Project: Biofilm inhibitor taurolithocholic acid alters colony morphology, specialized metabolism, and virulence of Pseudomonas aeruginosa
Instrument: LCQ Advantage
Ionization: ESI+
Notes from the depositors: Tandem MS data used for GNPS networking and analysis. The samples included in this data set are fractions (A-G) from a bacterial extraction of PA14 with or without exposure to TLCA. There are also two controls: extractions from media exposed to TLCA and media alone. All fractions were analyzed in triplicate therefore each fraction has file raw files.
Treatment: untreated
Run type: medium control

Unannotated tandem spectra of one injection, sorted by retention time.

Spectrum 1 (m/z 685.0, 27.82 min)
429.7, 100
428.8, 92
358.2, 38
684.8, 35
359.4, 29
354.7, 22
428.2, 21
460.4, 14
683.0, 11
224.5, 11
355.9, 10
444.9, 9
384.0, 6
298.2, 6
373.5, 5
651.6, 5
370.8, 4
239.2, 4
447.1, 4
285.6, 4
341.6, 4
284.9, 3
267.0, 3

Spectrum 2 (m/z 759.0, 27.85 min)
298.4, 100
502.7, 67
428.8, 41
503.8, 38
299.5, 30
429.8, 27
280.9, 18
282.3, 14
359.6, 9
266.8, 8
358.5, 7
741.9, 7
758.7, 6
519.7, 5
297.4, 5
354.8, 5
414.7, 5
563.7, 5
239.6, 3
534.9, 3

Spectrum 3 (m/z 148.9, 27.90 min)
148.9, 100
130.7, 14
104.7, 6
106.7, 2
121.1, 2
121.8, 2

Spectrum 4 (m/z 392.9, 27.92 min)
279.6, 100
148.8, 74
260.5, 50
166.6, 45
278.7, 44
261.4, 41
149.9, 38
167.7, 15
280.7, 13
259.4, 9
150.9, 6
112.5, 6
278.1, 5
113.6, 4
168.7, 3

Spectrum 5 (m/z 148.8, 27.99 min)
148.9, 100
121.7, 4
120.7, 3
72.7, 1

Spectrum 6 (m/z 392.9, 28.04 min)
279.7, 100
148.9, 93
261.4, 64
278.7, 61
149.9, 58
260.4, 58
166.7, 39
167.6, 28
280.6, 14
112.9, 10
150.8, 9
278.1, 7
258.9, 5
209.8, 4
166.1, 3

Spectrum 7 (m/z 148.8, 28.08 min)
148.9, 100
130.5, 11
104.6, 5
84.6, 4
106.6, 3
134.4, 2
115.5, 2
102.9, 2

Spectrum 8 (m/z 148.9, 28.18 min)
148.8, 100
93.8, 6
133.2, 5
104.8, 2

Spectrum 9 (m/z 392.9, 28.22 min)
279.7, 100
148.9, 80
260.4, 52
278.6, 49
261.4, 47
149.9, 43
166.6, 31
167.6, 19
280.6, 10
112.6, 7
168.6, 5
151.0, 5
393.1, 4

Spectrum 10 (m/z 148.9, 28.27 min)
148.8, 100
130.6, 5
106.7, 4
116.6, 3
72.8, 2
104.9, 1

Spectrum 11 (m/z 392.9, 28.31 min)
279.7, 100
148.9, 84
278.6, 67
149.9, 65
261.4, 56
166.6, 56
260.3, 43
258.9, 19
167.7, 16
280.7, 12
150.6, 10
168.7, 8
112.7, 7
111.6, 5
113.7, 3
243.4, 3
388.9, 3

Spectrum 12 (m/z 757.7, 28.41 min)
298.5, 100
502.7, 72
358.5, 36
428.7, 36
280.8, 23
266.7, 18
414.7, 13
297.7, 11
282.4, 8
354.8, 8
518.5, 7
264.9, 5
325.0, 5
344.4, 4
238.4, 4
357.7, 4
757.9, 4
294.8, 3

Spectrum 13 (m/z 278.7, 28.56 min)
204.5, 100
166.5, 71
260.8, 28
279.0, 25
148.8, 24
158.4, 10
215.0, 7
194.7, 7
181.4, 5
224.7, 3

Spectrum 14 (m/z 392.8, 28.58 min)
279.6, 100
148.8, 83
261.3, 63
278.7, 51
149.8, 36
166.7, 26
167.7, 18
260.2, 15
280.6, 9
391.2, 8
112.5, 8
259.1, 6
168.7, 5
262.5, 3

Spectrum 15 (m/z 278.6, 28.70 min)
204.5, 100
166.6, 32
278.8, 23
259.8, 18
260.7, 16
149.0, 10
203.9, 8
231.8, 7
132.7, 6
233.8, 4
135.9, 4
221.0, 3
128.7, 3

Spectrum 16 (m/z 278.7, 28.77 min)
204.5, 100
166.5, 34
278.9, 22
148.7, 19
260.7, 10
112.4, 7
265.3, 7
203.4, 7
250.7, 5
201.5, 4
198.7, 4
246.9, 3

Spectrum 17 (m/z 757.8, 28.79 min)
298.4, 100
502.7, 65
428.7, 47
358.4, 26
354.7, 9
266.8, 7
264.9, 6
297.3, 5
280.8, 5
282.6, 4
238.6, 4
268.8, 4
342.2, 4
414.8, 4
757.8, 3
518.2, 3

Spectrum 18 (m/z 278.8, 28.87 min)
204.5, 100
166.6, 40
148.9, 38
278.7, 32
260.8, 10
222.8, 9
246.6, 9
203.3, 7
96.7, 4
178.6, 3

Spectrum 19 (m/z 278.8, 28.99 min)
204.5, 100
166.5, 37
149.0, 21
122.2, 19
278.8, 10
136.8, 6
235.2, 5
260.9, 4
218.0, 4
249.8, 4
176.8, 3
259.6, 3

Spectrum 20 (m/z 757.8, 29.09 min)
298.5, 100
502.7, 67
428.8, 53
280.8, 27
358.4, 21
297.7, 14
266.8, 12
284.6, 8
354.7, 6
342.6, 5
415.0, 4
325.1, 4
418.5, 4
757.5, 4
344.4, 3

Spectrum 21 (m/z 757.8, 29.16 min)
298.4, 100
502.7, 65
428.8, 30
358.5, 23
266.7, 11
280.8, 11
297.7, 11
414.8, 10
344.1, 8
296.9, 7
460.2, 5
341.7, 4
312.5, 4
757.5, 4
284.6, 4
501.5, 4
282.6, 4
268.8, 4
368.4, 4
271.0, 3
294.6, 3
354.8, 3

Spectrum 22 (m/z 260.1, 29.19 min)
242.7, 100
260.0, 31
184.5, 27
224.6, 20
241.9, 17
232.6, 16
240.3, 9
245.7, 7
185.6, 5
134.8, 5
168.7, 5
196.5, 4

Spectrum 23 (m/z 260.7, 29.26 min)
260.8, 100
242.8, 48
243.6, 19
232.9, 13
88.0, 11
224.3, 9
219.0, 8
163.0, 5
241.6, 4
197.9, 4
166.8, 4
205.1, 3
258.1, 3
186.7, 3
135.8, 3
196.3, 2
155.0, 2
231.8, 2

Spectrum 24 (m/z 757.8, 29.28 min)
298.4, 100
502.7, 69
428.8, 55
358.3, 29
297.5, 16
280.8, 14
354.5, 13
266.8, 10
414.9, 7
502.1, 6
282.1, 5
294.8, 4
340.8, 3
757.9, 3

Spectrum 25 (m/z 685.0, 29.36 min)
428.8, 100
429.8, 60
358.3, 17
359.3, 14
354.7, 9
355.8, 9
684.7, 8
666.6, 5
373.1, 4
444.7, 3
683.1, 3

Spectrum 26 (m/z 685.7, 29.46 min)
429.7, 100
428.7, 88
430.7, 60
358.4, 16
359.5, 15
356.8, 13
354.7, 10
355.9, 9
360.5, 9
444.4, 6
284.5, 6
686.1, 4
340.4, 3
268.8, 3

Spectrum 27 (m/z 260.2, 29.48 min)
242.6, 100
259.9, 84
240.0, 30
182.7, 28
164.7, 25
184.7, 24
158.7, 22
224.8, 16
245.5, 14
118.0, 14
200.6, 10
141.5, 10
196.6, 10
197.9, 9
241.6, 8
212.8, 6
147.9, 6
162.5, 6
168.5, 5
232.9, 4

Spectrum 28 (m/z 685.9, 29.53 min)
429.8, 100
430.8, 86
428.8, 70
358.6, 15
354.8, 14
359.6, 12
356.8, 11
284.7, 8
446.7, 6
356.0, 6
685.9, 5
445.7, 5
341.7, 4
299.1, 3
360.5, 3

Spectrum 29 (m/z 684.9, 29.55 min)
428.7, 100
429.8, 53
358.6, 20
684.8, 16
354.8, 13
355.9, 7
340.8, 7
359.6, 5
357.8, 4
444.7, 4
651.2, 4
298.5, 3
665.9, 3
371.9, 3

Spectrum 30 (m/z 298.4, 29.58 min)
279.8, 100
238.5, 83
140.7, 36
281.0, 25
122.9, 24
262.9, 23
281.9, 13
111.9, 13
106.7, 10
219.6, 8
283.8, 8

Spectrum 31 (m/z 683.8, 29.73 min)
428.7, 100
358.3, 28
354.7, 13
683.9, 8
238.5, 6
284.6, 5

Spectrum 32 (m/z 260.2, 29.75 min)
242.6, 100
259.8, 49
241.8, 24
215.0, 19
233.0, 17
182.9, 13
199.9, 10
232.2, 9
162.5, 8
224.2, 8
124.7, 8
135.9, 7
110.7, 6
158.8, 5
154.5, 4

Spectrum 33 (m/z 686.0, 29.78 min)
430.8, 100
429.7, 77
428.8, 69
685.8, 21
358.7, 20
359.9, 20
354.7, 15
358.1, 13
355.8, 12
356.9, 10
294.7, 7
667.7, 6
286.4, 5
269.2, 4
239.1, 4
372.9, 3

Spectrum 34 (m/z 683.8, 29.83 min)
428.7, 100
358.4, 22
683.7, 14
354.7, 12
298.6, 12
268.7, 7
666.5, 5
325.5, 4
284.3, 3

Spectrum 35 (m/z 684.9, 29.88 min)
428.8, 100
429.7, 31
358.4, 11
359.3, 7
682.9, 5
666.6, 5
354.8, 4
684.8, 4

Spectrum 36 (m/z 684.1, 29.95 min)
428.7, 100
358.4, 16
354.8, 10
444.6, 4

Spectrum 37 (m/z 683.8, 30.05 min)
428.7, 100
358.4, 35
683.9, 13
354.7, 7
444.3, 4
341.1, 4
234.6, 3

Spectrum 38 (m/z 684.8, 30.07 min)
428.7, 100
429.7, 70
358.4, 23
359.4, 12
354.8, 11
666.6, 9
683.2, 7
684.7, 6
355.7, 5
372.6, 5
444.8, 4
340.7, 3
571.0, 3
